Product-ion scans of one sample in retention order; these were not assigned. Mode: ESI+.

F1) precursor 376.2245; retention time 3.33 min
120.082 ... 999 | 229.155 ... 588 | 132.102 ... 153 | 282.145 ... 109 | 132.081 ... 104 |
136.073 ... 94 | 200.097 ... 81 | 188.073 ... 77 | 245.929 ... 77 | 325.093 ... 75 |
184.120 ... 72 | 114.020 ... 70 | 197.033 ... 70 | 321.681 ... 70 | 121.083 ... 68 |
154.074 ... 68 | 243.068 ... 68 | 272.146 ... 68 | 162.088 ... 67 | 207.103 ... 67 |
131.047 ... 66 | 133.047 ... 66 | 178.130 ... 66 | 184.154 ... 65 | 110.075 ... 63 |
148.108 ... 63 | 243.043 ... 63 | 267.101 ... 63 | 139.121 ... 62 | 173.088 ... 62 |
246.897 ... 62 | 104.056 ... 61 | 154.045 ... 61 | 202.144 ... 61 | 179.052 ... 60 |
281.090 ... 60

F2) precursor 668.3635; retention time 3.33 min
229.154 ... 999 | 212.101 ... 488 | 440.248 ... 386 | 184.105 ... 329 | 230.154 ... 291 |
213.103 ... 234 | 292.120 ... 189 | 579.826 ... 162 | 423.235 ... 155 | 551.289 ... 150 |
181.097 ... 145 | 264.132 ... 145 | 325.190 ... 145 | 442.253 ... 145 | 156.099 ... 140 |
343.208 ... 140 | 429.211 ... 140 | 443.140 ... 140 | 390.129 ... 137 | 285.142 ... 130 |
474.225 ... 127 | 167.079 ... 125 | 183.147 ... 125 | 212.129 ... 125 | 497.222 ... 125 |
378.205 ... 122 | 228.136 ... 120 | 384.068 ... 120 | 424.217 ... 120 | 666.427 ... 120 |
309.141 ... 117 | 317.146 ... 117 | 537.245 ... 117 | 245.112 ... 115 | 272.182 ... 115 |
261.156 ... 110

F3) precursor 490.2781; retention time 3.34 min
227.174 ... 999 | 116.071 ... 813 | 114.091 ... 744 | 311.189 ... 517 | 229.152 ... 478 |
185.162 ... 347 | 216.123 ... 320 | 234.131 ... 285 | 228.181 ... 277 | 212.126 ... 251 |
128.108 ... 244 | 211.143 ... 225 | 263.138 ... 223 | 225.160 ... 214 | 283.200 ... 208 |
255.170 ... 195 | 263.170 ... 189 | 248.149 ... 184 | 246.117 ... 167 | 261.139 ... 167 |
209.088 ... 163 | 227.103 ... 163 | 136.076 ... 159 | 202.133 ... 141 | 152.074 ... 131 |
150.088 ... 124 | 183.169 ... 124 | 245.132 ... 120 | 256.175 ... 120 | 156.140 ... 118 |
213.160 ... 118 | 270.129 ... 118 | 127.038 ... 116 | 279.196 ... 116 | 368.673 ... 116 |
115.085 ... 114

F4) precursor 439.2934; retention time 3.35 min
183.147 ... 999 | 211.142 ... 735 | 229.154 ... 253 | 184.154 ... 122 | 126.056 ... 95 |
326.207 ... 85 | 116.071 ... 78 | 117.073 ... 66 | 324.229 ... 63 | 342.228 ... 63 |
194.141 ... 57 | 167.152 ... 53 | 169.130 ... 51 | 111.060 ... 49 | 207.043 ... 48 |
230.156 ... 45 | 301.145 ... 44 | 171.090 ... 43 | 232.021 ... 43 | 363.195 ... 43 |
98.060 ... 42 | 110.070 ... 42 | 166.088 ... 42 | 212.097 ... 42 | 214.159 ... 41 |
104.912 ... 40 | 166.121 ... 40 | 235.140 ... 40 | 135.965 ... 40 | 193.062 ... 40 |
305.114 ... 40 | 196.939 ... 39 | 386.136 ... 38 | 114.095 ... 37 | 277.143 ... 37 |
306.122 ... 37

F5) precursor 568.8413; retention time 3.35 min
230.113 ... 999 | 231.116 ... 212 | 468.244 ... 186 | 226.119 ... 116 | 133.058 ... 113 |
213.087 ... 103 | 339.204 ... 97 | 469.250 ... 58 | 243.136 ... 53 | 328.224 ... 53 |
213.124 ... 50 | 228.167 ... 49 | 129.099 ... 47 | 169.135 ... 46 | 329.177 ... 46 |
399.184 ... 46 | 242.148 ... 43 | 232.116 ... 42 | 102.052 ... 41 | 369.174 ... 40 |
521.772 ... 37 | 227.155 ... 36 | 200.169 ... 36 | 201.121 ... 34 | 508.228 ... 34 |
261.173 ... 33 | 315.663 ... 33 | 331.207 ... 33 | 115.089 ... 32 | 214.154 ... 32 |
286.146 ... 32 | 203.093 ... 31 | 493.734 ... 31 | 320.121 ... 31 | 134.052 ... 30 |
183.153 ... 30

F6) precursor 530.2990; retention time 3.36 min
229.153 ... 999 | 155.080 ... 631 | 286.174 ... 533 | 217.134 ... 502 | 245.128 ... 388 |
127.086 ... 262 | 183.148 ... 212 | 120.080 ... 209 | 383.231 ... 179 | 187.136 ... 134 |
347.146 ... 125 | 216.131 ... 101 | 305.169 ... 99 | 297.124 ... 97 | 284.131 ... 96 |
391.226 ... 96 | 246.142 ... 94 | 414.196 ... 94 | 422.147 ... 94 | 237.068 ... 92 |
242.100 ... 89 | 136.078 ... 87 | 156.081 ... 87 | 338.116 ... 87 | 198.132 ... 85 |
236.111 ... 85 | 268.174 ... 85 | 340.145 ... 85 | 189.122 ... 83 | 205.093 ... 83 |
252.134 ... 83 | 270.141 ... 83 | 282.181 ... 83 | 294.125 ... 83 | 425.250 ... 83 |
229.116 ... 82

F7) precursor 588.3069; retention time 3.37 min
344.180 ... 999 | 227.101 ... 618 | 199.106 ... 374 | 217.132 ... 308 | 229.116 ... 300 |
345.182 ... 268 | 245.126 ... 258 | 228.107 ... 169 | 247.126 ... 123 | 326.172 ... 119 |
218.133 ... 99 | 230.116 ... 98 | 120.080 ... 77 | 229.152 ... 75 | 136.075 ... 64 |
491.241 ... 64 | 200.107 ... 63 | 327.167 ... 60 | 263.136 ... 59 | 183.150 ... 58 |
181.096 ... 54 | 183.112 ... 53 | 392.174 ... 53 | 374.167 ... 52 | 443.223 ... 51 |
197.127 ... 49 | 471.217 ... 49 | 422.707 ... 49 | 154.151 ... 44 | 248.130 ... 42 |
215.143 ... 41 | 416.718 ... 41 | 265.151 ... 41 | 121.087 ... 40 | 332.127 ... 40 |
346.195 ... 40

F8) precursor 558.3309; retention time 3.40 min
263.138 ... 999 | 360.190 ... 873 | 264.142 ... 372 | 195.113 ... 164 | 361.191 ... 115 |
126.053 ... 108 | 171.149 ... 97 | 183.151 ... 96 | 229.155 ... 90 | 120.082 ... 86 |
197.129 ... 81 | 327.210 ... 67 | 362.194 ... 64 | 172.153 ... 63 | 199.143 ... 63 |
167.092 ... 63 | 183.110 ... 62 | 316.188 ... 62 | 416.714 ... 59 | 200.148 ... 56 |
103.862 ... 55 | 98.058 ... 53 | 352.163 ... 53 | 438.212 ... 53 | 390.192 ... 52 |
504.174 ... 52 | 439.234 ... 51 | 465.723 ... 50 | 348.816 ... 49 | 141.061 ... 49 |
155.118 ... 48 | 408.215 ... 47 | 166.085 ... 46 | 265.143 ... 46 | 274.072 ... 45 |
357.197 ... 45

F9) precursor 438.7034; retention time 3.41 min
211.144 ... 999 | 213.156 ... 791 | 183.147 ... 609 | 229.152 ... 571 | 324.227 ... 567 |
212.149 ... 529 | 326.207 ... 451 | 394.699 ... 420 | 325.226 ... 279 | 327.205 ... 176 |
126.052 ... 174 | 394.190 ... 170 | 184.182 ... 157 | 295.095 ... 151 | 312.804 ... 136 |
319.154 ... 134 | 230.111 ... 124 | 246.116 ... 122 | 353.157 ... 120 | 130.068 ... 118 |
310.165 ... 118 | 385.699 ... 118 | 418.177 ... 118 | 310.136 ... 115 | 390.711 ... 115 |
378.151 ... 113 | 116.071 ... 111 | 301.139 ... 111 | 338.058 ... 111 | 395.192 ... 111 |
415.691 ... 111 | 346.173 ... 109 | 215.139 ... 107 | 217.130 ... 107 | 351.250 ... 105 |
171.199 ... 103

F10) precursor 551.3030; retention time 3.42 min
200.137 ... 999 | 326.207 ... 884 | 438.232 ... 527 | 437.738 ... 429 | 183.112 ... 395 |
327.209 ... 268 | 229.153 ... 257 | 230.115 ... 244 | 155.116 ... 215 | 389.719 ... 208 |
447.240 ... 204 | 389.207 ... 198 | 167.119 ... 185 | 228.133 ... 176 | 412.748 ... 149 |
447.732 ... 142 | 215.137 ... 134 | 213.124 ... 132 | 315.130 ... 123 | 520.483 ... 123 |
204.103 ... 121 | 212.099 ... 119 | 350.106 ... 119 | 398.164 ... 119 | 98.028 ... 117 |
171.106 ... 117 | 214.148 ... 117 | 283.178 ... 117 | 307.181 ... 117 | 141.098 ... 113 |
213.079 ... 113 | 229.125 ... 113 | 360.196 ... 113 | 423.239 ... 111 | 438.738 ... 111 |
483.526 ... 111

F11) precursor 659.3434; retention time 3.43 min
344.181 ... 999 | 227.101 ... 327 | 169.096 ... 269 | 345.183 ... 217 | 141.101 ... 183 |
120.080 ... 174 | 229.118 ... 143 | 217.133 ... 126 | 228.107 ... 113 | 659.341 ... 113 |
542.264 ... 112 | 245.119 ... 107 | 247.128 ... 105 | 491.254 ... 101 | 199.107 ... 92 |
346.182 ... 87 | 246.130 ... 87 | 326.168 ... 65 | 316.164 ... 63 | 392.181 ... 60 |
142.104 ... 53 | 492.250 ... 52 | 501.819 ... 52 | 218.132 ... 51 | 317.168 ... 49 |
374.170 ... 49 | 298.153 ... 45 | 240.165 ... 45 | 489.232 ... 45 | 545.245 ... 45 |
618.282 ... 43 | 641.344 ... 43 | 318.117 ... 41 | 273.161 ... 39 | 212.149 ... 38 |
413.210 ... 37

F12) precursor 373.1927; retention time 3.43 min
229.153 ... 999 | 120.080 ... 296 | 245.128 ... 183 | 357.156 ... 173 | 230.160 ... 172 |
200.140 ... 164 | 217.133 ... 155 | 263.147 ... 151 | 183.144 ... 147 | 274.135 ... 130 |
152.080 ... 117 | 255.095 ... 117 | 314.724 ... 117 | 141.065 ... 113 | 155.115 ... 111 |
252.169 ... 107 | 281.130 ... 107 | 330.169 ... 107 | 223.162 ... 106 | 260.087 ... 106 |
316.144 ... 104 | 100.111 ... 102 | 257.107 ... 102 | 286.111 ... 102 | 336.130 ... 102 |
334.153 ... 100 | 130.046 ... 98 | 136.074 ... 98 | 155.076 ... 98 | 346.169 ... 98 |
139.067 ... 96 | 167.120 ... 96 | 183.115 ... 96 | 275.001 ... 96 | 317.128 ... 96 |
335.186 ... 94

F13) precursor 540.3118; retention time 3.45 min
215.138 ... 999 | 200.136 ... 865 | 426.276 ... 167 | 216.140 ... 165 | 228.134 ... 151 |
116.068 ... 130 | 155.117 ... 128 | 201.143 ... 123 | 308.194 ... 122 | 195.113 ... 106 |
537.299 ... 98 | 183.111 ... 90 | 312.180 ... 89 | 430.421 ... 87 | 327.162 ... 85 |
336.173 ... 85 | 212.104 ... 81 | 341.228 ... 79 | 523.295 ... 79 | 375.232 ... 78 |
261.150 ... 77 | 326.177 ... 77 | 178.823 ... 75 | 272.159 ... 75 | 289.119 ... 75 |
396.146 ... 75 | 414.269 ... 74 | 282.105 ... 73 | 410.247 ... 73 | 417.733 ... 73 |
154.154 ... 71 | 328.218 ... 71 | 381.252 ... 71 | 288.152 ... 70 | 306.177 ... 70 |
329.703 ... 70

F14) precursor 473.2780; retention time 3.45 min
229.153 ... 999 | 217.134 ... 441 | 183.146 ... 145 | 120.081 ... 110 | 245.122 ... 89 |
130.066 ... 87 | 218.137 ... 81 | 230.160 ... 76 | 186.128 ... 63 | 278.070 ... 58 |
108.081 ... 54 | 292.086 ... 54 | 423.202 ... 53 | 364.128 ... 52 | 252.137 ... 50 |
199.137 ... 49 | 260.123 ... 49 | 145.059 ... 48 | 290.060 ... 48 | 111.073 ... 46 |
136.086 ... 46 | 232.919 ... 46 | 253.096 ... 46 | 132.101 ... 45 | 203.087 ... 44 |
373.178 ... 44 | 114.126 ... 44 | 127.042 ... 44 | 154.035 ... 44 | 244.091 ... 44 |
282.081 ... 44 | 238.061 ... 43 | 114.090 ... 42 | 141.101 ... 42 | 226.077 ... 42 |
280.097 ... 42

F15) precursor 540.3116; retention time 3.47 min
215.138 ... 999 | 200.139 ... 504 | 308.200 ... 358 | 169.132 ... 205 | 230.113 ... 202 |
316.186 ... 179 | 211.144 ... 172 | 425.234 ... 156 | 184.109 ... 153 | 169.093 ... 139 |
196.069 ... 135 | 185.058 ... 132 | 400.139 ... 132 | 461.300 ... 132 | 255.082 ... 130 |
499.914 ... 130 | 208.106 ... 128 | 246.129 ... 128 | 296.162 ... 128 | 365.221 ... 128 |
216.138 ... 125 | 260.152 ... 125 | 183.141 ... 123 | 296.677 ... 121 | 336.133 ... 121 |
461.240 ... 121 | 211.965 ... 118 | 282.131 ... 118 | 312.230 ... 118 | 221.134 ... 116 |
296.124 ... 116 | 436.055 ... 116 | 263.134 ... 114 | 314.206 ... 112 | 340.659 ... 112 |
422.278 ... 112

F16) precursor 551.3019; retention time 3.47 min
326.205 ... 999 | 200.137 ... 370 | 437.736 ... 337 | 327.210 ... 245 | 228.137 ... 201 |
365.218 ... 154 | 389.202 ... 153 | 195.115 ... 151 | 230.154 ... 142 | 250.125 ... 141 |
388.195 ... 138 | 229.156 ... 135 | 183.145 ... 133 | 213.083 ... 128 | 230.115 ... 127 |
183.111 ... 124 | 120.086 ... 97 | 292.154 ... 94 | 427.768 ... 91 | 389.708 ... 89 |
532.260 ... 85 | 200.167 ... 83 | 449.164 ... 83 | 300.128 ... 82 | 508.699 ... 82 |
233.116 ... 80 | 237.114 ... 80 | 438.247 ... 80 | 478.701 ... 80 | 141.101 ... 79 |
231.035 ... 77 | 229.128 ... 76 | 302.158 ... 76 | 347.091 ... 76 | 412.365 ... 76 |
200.871 ... 74

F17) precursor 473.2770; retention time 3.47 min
229.153 ... 999 | 217.132 ... 340 | 120.079 ... 212 | 218.135 ... 149 | 245.127 ... 129 |
230.158 ... 122 | 376.220 ... 119 | 183.150 ... 88 | 219.110 ... 75 | 207.072 ... 70 |
136.086 ... 69 | 378.681 ... 67 | 229.020 ... 63 | 225.978 ... 60 | 274.112 ... 58 |
348.174 ... 58 | 129.065 ... 57 | 246.122 ... 57 | 330.155 ... 57 | 362.089 ... 57 |
415.059 ... 57 | 377.930 ... 56 | 116.081 ... 55 | 220.141 ... 55 | 299.126 ... 55 |
338.153 ... 55 | 369.690 ... 55 | 398.188 ... 55 | 203.107 ... 54 | 379.122 ... 54 |
407.179 ... 54 | 339.148 ... 53 | 350.110 ... 53 | 165.103 ... 52 | 174.137 ... 52 |
351.190 ... 52

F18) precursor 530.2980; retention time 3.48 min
229.155 ... 999 | 155.081 ... 617 | 127.087 ... 607 | 383.227 ... 534 | 230.155 ... 335 |
284.143 ... 290 | 286.174 ... 270 | 183.146 ... 209 | 256.138 ... 195 | 217.134 ... 183 |
156.085 ... 180 | 173.122 ... 154 | 249.161 ... 150 | 522.327 ... 150 | 137.085 ... 140 |
502.260 ... 138 | 228.109 ... 135 | 245.125 ... 135 | 375.664 ... 135 | 189.086 ... 133 |
240.169 ... 133 | 287.174 ... 133 | 388.846 ... 133 | 411.218 ... 133 | 232.922 ... 130 |
315.137 ... 128 | 266.119 ... 126 | 129.103 ... 123 | 197.131 ... 123 | 404.659 ... 123 |
202.943 ... 121 | 231.101 ... 121 | 361.185 ... 121 | 128.089 ... 119 | 257.139 ... 119 |
360.184 ... 119

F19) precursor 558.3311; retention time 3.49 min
263.137 ... 999 | 360.190 ... 744 | 361.194 ... 237 | 264.143 ... 217 | 195.112 ... 97 |
171.149 ... 92 | 126.053 ... 83 | 352.145 ... 80 | 429.230 ... 75 | 200.142 ... 66 |
229.153 ... 62 | 366.188 ... 58 | 138.067 ... 57 | 507.735 ... 57 | 410.696 ... 52 |
532.521 ... 51 | 98.056 ... 48 | 183.151 ... 48 | 206.131 ... 48 | 245.127 ... 48 |
211.147 ... 47 | 233.100 ... 47 | 360.868 ... 47 | 555.603 ... 46 | 302.151 ... 45 |
421.677 ... 44 | 379.688 ... 43 | 414.172 ... 43 | 138.093 ... 43 | 386.664 ... 43 |
401.740 ... 43 | 302.815 ... 42 | 402.186 ... 42 | 128.044 ... 41 | 309.146 ... 41 |
199.144 ... 40

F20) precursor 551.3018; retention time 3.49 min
326.205 ... 999 | 200.138 ... 560 | 228.133 ... 358 | 437.735 ... 304 | 438.231 ... 270 |
229.151 ... 257 | 213.122 ... 198 | 141.102 ... 196 | 230.113 ... 173 | 389.717 ... 146 |
397.121 ... 144 | 438.730 ... 144 | 155.120 ... 135 | 263.151 ... 126 | 470.495 ... 126 |
173.128 ... 124 | 500.203 ... 124 | 389.213 ... 122 | 138.053 ... 117 | 215.137 ... 117 |
320.149 ... 115 | 378.209 ... 115 | 201.105 ... 112 | 215.095 ... 112 | 254.140 ... 112 |
439.242 ... 112 | 120.077 ... 110 | 526.293 ... 110 | 183.111 ... 108 | 465.230 ... 108 |
548.692 ... 108 | 127.058 ... 106 | 156.128 ... 106 | 170.067 ... 106 | 259.133 ... 106 |
452.128 ... 106

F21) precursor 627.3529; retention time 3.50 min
229.153 ... 999 | 383.226 ... 959 | 286.174 ... 369 | 217.131 ... 303 | 155.081 ... 241 |
302.146 ... 194 | 230.159 ... 160 | 384.229 ... 141 | 252.133 ... 120 | 183.150 ... 110 |
245.125 ... 108 | 530.297 ... 100 | 270.138 ... 92 | 284.141 ... 90 | 337.223 ... 90 |
231.157 ... 85 | 240.175 ... 80 | 218.136 ... 77 | 399.205 ... 74 | 430.137 ... 65 |
130.070 ... 64 | 156.078 ... 62 | 508.192 ... 62 | 316.028 ... 59 | 299.157 ... 58 |
510.355 ... 58 | 253.152 ... 56 | 401.150 ... 56 | 286.087 ... 55 | 120.079 ... 54 |
148.059 ... 54 | 401.222 ... 54 | 514.267 ... 54 | 147.074 ... 53 | 246.138 ... 53 |
270.103 ... 51

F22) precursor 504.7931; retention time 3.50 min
230.111 ... 999 | 468.247 ... 220 | 213.084 ... 206 | 339.200 ... 168 | 197.129 ... 166 |
226.119 ... 157 | 325.185 ... 112 | 469.238 ... 80 | 410.279 ... 79 | 215.136 ... 75 |
231.114 ... 66 | 133.062 ... 64 | 243.136 ... 61 | 229.152 ... 57 | 115.088 ... 55 |
223.177 ... 54 | 344.168 ... 53 | 227.126 ... 51 | 345.255 ... 47 | 503.256 ... 47 |
320.210 ... 46 | 394.233 ... 46 | 438.276 ... 46 | 294.180 ... 43 | 342.206 ... 43 |
452.288 ... 43 | 230.063 ... 42 | 367.117 ... 40 | 467.668 ... 38 | 176.082 ... 37 |
185.166 ... 37 | 362.146 ... 37 | 399.204 ... 37 | 169.144 ... 36 | 202.122 ... 36 |
398.684 ... 36

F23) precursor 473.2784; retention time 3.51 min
229.153 ... 999 | 217.132 ... 414 | 230.154 ... 135 | 120.079 ... 125 | 218.136 ... 89 |
183.147 ... 74 | 376.224 ... 47 | 132.104 ... 46 | 245.125 ... 46 | 121.084 ... 30 |
184.150 ... 23 | 246.128 ... 23 | 231.151 ... 21

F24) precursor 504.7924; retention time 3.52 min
230.112 ... 999 | 213.087 ... 279 | 468.244 ... 237 | 226.118 ... 196 | 339.202 ... 166 |
197.135 ... 147 | 169.132 ... 128 | 116.069 ... 125 | 216.138 ... 124 | 133.059 ... 118 |
173.125 ... 117 | 231.113 ... 117 | 101.070 ... 114 | 242.145 ... 109 | 469.272 ... 109 |
229.150 ... 103 | 325.186 ... 98 | 354.155 ... 94 | 311.206 ... 91 | 126.055 ... 86 |
366.687 ... 80 | 99.094 ... 79 | 174.139 ... 79 | 340.201 ... 78 | 399.172 ... 78 |
185.090 ... 75 | 485.281 ... 75 | 228.130 ... 73 | 359.116 ... 73 | 443.173 ... 73 |
475.174 ... 73 | 102.056 ... 72 | 269.191 ... 72 | 290.192 ... 71 | 373.162 ... 71 |
393.240 ... 71

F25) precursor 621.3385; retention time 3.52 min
360.192 ... 999 | 245.126 ... 931 | 215.138 ... 675 | 217.132 ... 609 | 361.190 ... 242 |
233.093 ... 233 | 270.145 ... 226 | 261.092 ... 219 | 216.139 ... 200 | 340.128 ... 190 |
200.134 ... 183 | 505.211 ... 181 | 228.133 ... 167 | 203.110 ... 155 | 245.081 ... 155 |
618.351 ... 153 | 487.204 ... 150 | 185.085 ... 148 | 454.743 ... 148 | 280.214 ... 139 |
420.224 ... 139 | 284.159 ... 136 | 230.111 ... 134 | 316.180 ... 134 | 342.128 ... 134 |
367.216 ... 134 | 381.756 ... 129 | 223.153 ... 127 | 591.309 ... 127 | 344.129 ... 125 |
133.059 ... 122 | 246.125 ... 122 | 363.147 ... 122 | 538.301 ... 122 | 295.177 ... 120 |
417.725 ... 120

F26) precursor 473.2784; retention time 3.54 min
229.154 ... 999 | 217.132 ... 554 | 120.080 ... 314 | 230.157 ... 228 | 245.127 ... 206 |
183.148 ... 206 | 121.082 ... 97 | 218.136 ... 58 | 132.100 ... 57 | 246.132 ... 49 |
376.227 ... 47 | 184.152 ... 44 | 371.669 ... 36 | 110.071 ... 33 | 328.112 ... 33 |
252.112 ... 32 | 331.142 ... 32 | 207.066 ... 32 | 377.203 ... 32 | 157.161 ... 31 |
162.096 ... 31 | 165.101 ... 31 | 126.056 ... 30 | 159.072 ... 30 | 232.155 ... 30 |
267.118 ... 30 | 269.106 ... 30 | 159.107 ... 30 | 287.158 ... 30 | 302.143 ... 30 |
103.051 ... 29 | 184.109 ... 29 | 227.119 ... 29 | 229.071 ... 28 | 285.146 ... 28 |
340.233 ... 28

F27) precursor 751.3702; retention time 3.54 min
263.138 ... 999 | 489.234 ... 707 | 490.239 ... 507 | 261.119 ... 436 | 751.364 ... 404 |
233.125 ... 375 | 327.166 ... 305 | 360.190 ... 287 | 588.303 ... 265 | 209.090 ... 260 |
136.075 ... 254 | 326.171 ... 249 | 197.126 ... 247 | 169.133 ... 236 | 166.085 ... 234 |
392.181 ... 216 | 112.071 ... 168 | 244.167 ... 164 | 264.139 ... 153 | 461.240 ... 151 |
215.141 ... 146 | 374.174 ... 137 | 462.241 ... 133 | 361.195 ... 117 | 141.065 ... 114 |
263.092 ... 105 | 576.283 ... 105 | 582.958 ... 103 | 151.895 ... 101 | 218.133 ... 101 |
181.092 ... 99 | 342.169 ... 97 | 182.096 ... 96 | 265.144 ... 96 | 276.114 ... 96 |
262.136 ... 94

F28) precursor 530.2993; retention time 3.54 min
229.153 ... 999 | 155.079 ... 599 | 120.079 ... 398 | 217.133 ... 233 | 127.086 ... 218 |
230.157 ... 191 | 383.227 ... 169 | 286.175 ... 149 | 307.132 ... 75 | 301.131 ... 69 |
116.069 ... 68 | 520.237 ... 66 | 227.110 ... 64 | 433.235 ... 64 | 141.096 ... 63 |
156.083 ... 63 | 167.084 ... 63 | 224.107 ... 63 | 136.081 ... 62 | 215.136 ... 61 |
222.087 ... 61 | 122.066 ... 59 | 228.082 ... 59 | 256.145 ... 59 | 257.138 ... 59 |
312.185 ... 57 | 344.989 ... 57 | 346.961 ... 57 | 527.237 ... 57 | 226.101 ... 56 |
270.148 ... 56 | 297.166 ... 56 | 351.145 ... 56 | 194.127 ... 55 | 255.111 ... 55 |
274.158 ... 55

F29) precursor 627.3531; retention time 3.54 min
383.230 ... 999 | 229.153 ... 868 | 217.130 ... 278 | 245.127 ... 254 | 286.176 ... 251 |
270.145 ... 171 | 384.231 ... 171 | 530.292 ... 163 | 263.140 ... 157 | 155.081 ... 145 |
246.123 ... 128 | 337.226 ... 110 | 155.017 ... 102 | 401.169 ... 96 | 183.147 ... 94 |
230.154 ... 93 | 399.199 ... 91 | 103.059 ... 90 | 157.094 ... 90 | 136.078 ... 82 |
229.038 ... 82 | 512.287 ... 82 | 110.069 ... 80 | 289.863 ... 80 | 357.211 ... 80 |
395.133 ... 80 | 164.120 ... 78 | 213.125 ... 78 | 272.120 ... 78 | 461.282 ... 78 |
127.087 ... 77 | 212.142 ... 77 | 342.171 ... 77 | 433.016 ... 77 | 183.072 ... 75 |
194.113 ... 75

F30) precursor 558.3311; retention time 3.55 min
360.188 ... 999 | 263.134 ... 754 | 361.189 ... 231 | 264.140 ... 180 | 171.149 ... 135 |
126.054 ... 132 | 136.077 ... 131 | 229.149 ... 96 | 195.111 ... 93 | 355.054 ... 93 |
116.072 ... 86 | 316.675 ... 83 | 341.143 ... 83 | 239.106 ... 82 | 409.699 ... 81 |
244.160 ... 78 | 401.197 ... 77 | 372.195 ... 72 | 319.157 ... 71 | 114.092 ... 70 |
349.117 ... 68 | 409.108 ... 68 | 269.084 ... 67 | 326.209 ... 67 | 202.147 ... 65 |
278.160 ... 65 | 414.143 ... 65 | 98.057 ... 64 | 101.072 ... 64 | 156.048 ... 64 |
265.154 ... 64 | 306.219 ... 64 | 343.115 ... 64 | 359.912 ... 64 | 543.120 ... 64 |
177.064 ... 63

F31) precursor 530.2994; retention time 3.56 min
229.153 ... 999 | 155.080 ... 472 | 127.086 ... 457 | 120.080 ... 166 | 156.081 ... 152 |
183.151 ... 136 | 230.156 ... 131 | 286.179 ... 121 | 302.152 ... 98 | 169.131 ... 89 |
252.138 ... 87 | 383.220 ... 87 | 371.210 ... 70 | 130.104 ... 69 | 131.068 ... 59 |
350.802 ... 59 | 395.236 ... 57 | 367.231 ... 56 | 110.072 ... 55 | 147.081 ... 55 |
441.187 ... 55 | 496.238 ... 55 | 159.087 ... 54 | 212.070 ... 54 | 374.020 ... 54 |
512.289 ... 54 | 169.093 ... 53 | 227.104 ... 53 | 265.147 ... 53 | 384.652 ... 53 |
394.217 ... 53 | 197.130 ... 52 | 306.965 ... 52 | 367.052 ... 52 | 416.198 ... 52 |
450.687 ... 51

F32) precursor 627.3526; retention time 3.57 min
383.225 ... 999 | 229.153 ... 416 | 286.176 ... 320 | 384.233 ... 252 | 245.123 ... 208 |
155.082 ... 187 | 530.298 ... 160 | 287.174 ... 132 | 326.201 ... 103 | 217.130 ... 101 |
270.147 ... 91 | 211.138 ... 86 | 227.104 ... 79 | 116.072 ... 74 | 531.294 ... 72 |
345.004 ... 70 | 156.093 ... 69 | 314.181 ... 68 | 365.213 ... 68 | 399.214 ... 68 |
230.154 ... 67 | 263.148 ... 65 | 371.194 ... 63 | 338.142 ... 62 | 218.137 ... 61 |
508.151 ... 61 | 313.195 ... 60 | 240.171 ... 59 | 246.130 ... 59 | 261.063 ... 59 |
349.158 ... 59 | 362.116 ... 59 | 372.222 ... 58 | 455.946 ... 58 | 184.148 ... 57 |
442.244 ... 57

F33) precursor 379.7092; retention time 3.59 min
217.132 ... 999 | 245.127 ... 548 | 199.107 ... 510 | 227.100 ... 500 | 118.083 ... 492 |
268.166 ... 461 | 169.094 ... 440 | 143.116 ... 430 | 194.121 ... 299 | 346.176 ... 219 |
200.105 ... 206 | 229.115 ... 203 | 218.138 ... 201 | 184.110 ... 198 | 171.112 ... 190 |
344.181 ... 188 | 120.083 ... 183 | 228.107 ... 178 | 174.136 ... 167 | 303.036 ... 167 |
184.131 ... 165 | 136.074 ... 155 | 195.048 ... 152 | 270.184 ... 152 | 352.368 ... 152 |
158.097 ... 147 | 121.081 ... 144 | 214.061 ... 144 | 273.172 ... 142 | 275.163 ... 142 |
288.173 ... 142 | 169.129 ... 139 | 100.066 ... 136 | 118.132 ... 136 | 247.109 ... 131 |
373.696 ... 131

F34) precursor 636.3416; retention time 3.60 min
261.122 ... 999 | 233.127 ... 927 | 120.079 ... 342 | 376.187 ... 306 | 257.122 ... 301 |
261.156 ... 286 | 233.166 ... 274 | 116.069 ... 269 | 358.213 ... 188 | 234.131 ... 166 |
262.124 ... 161 | 211.145 ... 154 | 280.139 ... 154 | 259.135 ... 150 | 377.185 ... 147 |
229.154 ... 144 | 201.139 ... 132 | 375.201 ... 113 | 164.064 ... 97 | 194.091 ... 97 |
351.205 ... 97 | 357.216 ... 96 | 210.159 ... 94 | 264.083 ... 94 | 212.142 ... 92 |
245.131 ... 92 | 489.270 ... 92 | 279.132 ... 89 | 167.120 ... 87 | 181.094 ... 87 |
298.122 ... 87 | 518.343 ... 87 | 258.067 ... 86 | 348.162 ... 86 | 423.292 ... 86 |
430.198 ... 86

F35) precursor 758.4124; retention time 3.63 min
344.181 ... 999 | 588.302 ... 236 | 345.184 ... 166 | 245.124 ... 163 | 227.102 ... 155 |
268.165 ... 146 | 217.134 ... 137 | 346.183 ... 80 | 387.238 ... 78 | 415.237 ... 74 |
589.310 ... 71 | 342.188 ... 55 | 326.170 ... 53 | 659.330 ... 50 | 247.130 ... 48 |
115.085 ... 44 | 491.234 ... 44 | 269.166 ... 43 | 296.169 ... 39 | 316.170 ... 39 |
273.163 ... 38 | 590.320 ... 37 | 200.111 ... 36 | 444.250 ... 34 | 606.456 ... 34 |
525.281 ... 33 | 408.183 ... 32 | 230.120 ... 31 | 317.702 ... 31 | 550.263 ... 31 |
641.326 ... 31 | 246.127 ... 31 | 575.282 ... 31 | 197.092 ... 30 | 199.110 ... 30 |
270.168 ... 30

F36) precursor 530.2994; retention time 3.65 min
155.080 ... 999 | 229.154 ... 956 | 127.086 ... 482 | 120.077 ... 209 | 460.194 ... 126 |
352.096 ... 119 | 441.195 ... 119 | 183.141 ... 115 | 226.117 ... 113 | 174.081 ... 111 |
414.200 ... 107 | 219.086 ... 106 | 193.853 ... 102 | 169.075 ... 98 | 137.073 ... 96 |
377.694 ... 96 | 209.114 ... 94 | 389.190 ... 94 | 400.182 ... 94 | 140.141 ... 92 |
202.107 ... 92 | 348.159 ... 92 | 399.164 ... 92 | 455.152 ... 92 | 477.240 ... 92 |
48.057 ... 90 | 192.065 ... 90 | 207.011 ... 90 | 233.089 ... 90 | 233.046 ... 89 |
256.135 ... 87 | 301.145 ... 87 | 138.128 ... 85 | 509.246 ... 85 | 128.089 ... 83 |
155.049 ... 83

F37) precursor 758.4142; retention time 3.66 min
344.180 ... 999 | 345.183 ... 476 | 588.303 ... 439 | 589.302 ... 281 | 245.125 ... 234 |
215.139 ... 212 | 415.222 ... 212 | 387.237 ... 204 | 217.127 ... 179 | 170.116 ... 145 |
185.096 ... 142 | 252.288 ... 140 | 110.073 ... 135 | 141.096 ... 132 | 372.203 ... 132 |
387.274 ... 132 | 492.265 ... 130 | 169.093 ... 127 | 199.110 ... 127 | 471.272 ... 127 |
512.302 ... 127 | 143.118 ... 122 | 229.155 ... 122 | 269.155 ... 122 | 344.089 ... 120 |
427.196 ... 117 | 362.191 ... 115 | 227.102 ... 112 | 281.103 ... 112 | 290.168 ... 112 |
441.137 ... 112 | 521.222 ... 112 | 590.294 ... 112 | 244.123 ... 110 | 641.335 ... 110 |
471.228 ... 107

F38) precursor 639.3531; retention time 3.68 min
229.131 ... 999 | 201.137 ... 761 | 257.127 ... 723 | 132.078 ... 434 | 395.230 ... 353 |
258.130 ... 276 | 202.137 ... 205 | 230.139 ... 201 | 298.176 ... 170 | 259.135 ... 161 |
396.230 ... 152 | 120.080 ... 150 | 408.352 ... 141 | 538.236 ... 139 | 247.139 ... 135 |
343.174 ... 130 | 280.124 ... 126 | 190.852 ... 123 | 528.271 ... 115 | 255.111 ... 112 |
194.116 ... 110 | 361.654 ... 110 | 464.281 ... 110 | 245.134 ... 108 | 299.171 ... 108 |
397.227 ... 108 | 450.226 ... 108 | 112.075 ... 106 | 134.082 ... 106 | 266.152 ... 106 |
344.169 ... 106 | 543.301 ... 106 | 201.037 ... 104 | 413.096 ... 104 | 427.192 ... 101 |
561.761 ... 101

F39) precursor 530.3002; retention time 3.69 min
229.154 ... 999 | 155.080 ... 692 | 127.087 ... 297 | 284.132 ... 216 | 183.148 ... 199 |
120.077 ... 177 | 401.803 ... 164 | 253.139 ... 146 | 407.388 ... 146 | 484.212 ... 140 |
369.212 ... 137 | 274.154 ... 129 | 268.826 ... 126 | 160.099 ... 124 | 366.245 ... 122 |
402.688 ... 122 | 141.101 ... 113 | 345.706 ... 111 | 130.048 ... 109 | 245.069 ... 109 |
329.017 ... 109 | 349.001 ... 109 | 451.252 ... 109 | 153.064 ... 107 | 236.101 ... 107 |
390.942 ... 107 | 377.791 ... 105 | 400.200 ... 105 | 457.148 ... 105 | 143.116 ... 98 |
156.078 ... 98 | 231.098 ... 98 | 418.701 ... 98 | 449.235 ... 98 | 157.101 ... 96 |
211.144 ... 96

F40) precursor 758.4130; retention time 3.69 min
344.185 ... 999 | 588.305 ... 313 | 228.101 ... 264 | 345.178 ... 187 | 326.173 ... 175 |
387.233 ... 160 | 487.149 ... 160 | 245.146 ... 150 | 197.098 ... 148 | 367.121 ... 145 |
211.148 ... 138 | 215.144 ... 138 | 394.176 ... 138 | 592.335 ... 131 | 426.255 ... 129 |
445.214 ... 129 | 217.086 ... 126 | 410.275 ... 124 | 173.126 ... 119 | 273.157 ... 119 |
511.254 ... 119 | 200.105 ... 114 | 217.139 ... 109 | 230.089 ... 109 | 326.206 ... 109 |
639.347 ... 109 | 659.350 ... 109 | 227.102 ... 107 | 229.116 ... 107 | 244.167 ... 107 |
590.284 ... 107 | 642.337 ... 107 | 308.206 ... 104 | 560.318 ... 104 | 712.262 ... 104 |
360.194 ... 102

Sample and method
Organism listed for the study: Bacteria
MS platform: maXis
Sample: medium: ISP2; method: maXis LC-MS/MS; material: bacterial culture; health: cystic fibrosis
Study: CF sputum bacterial isolates
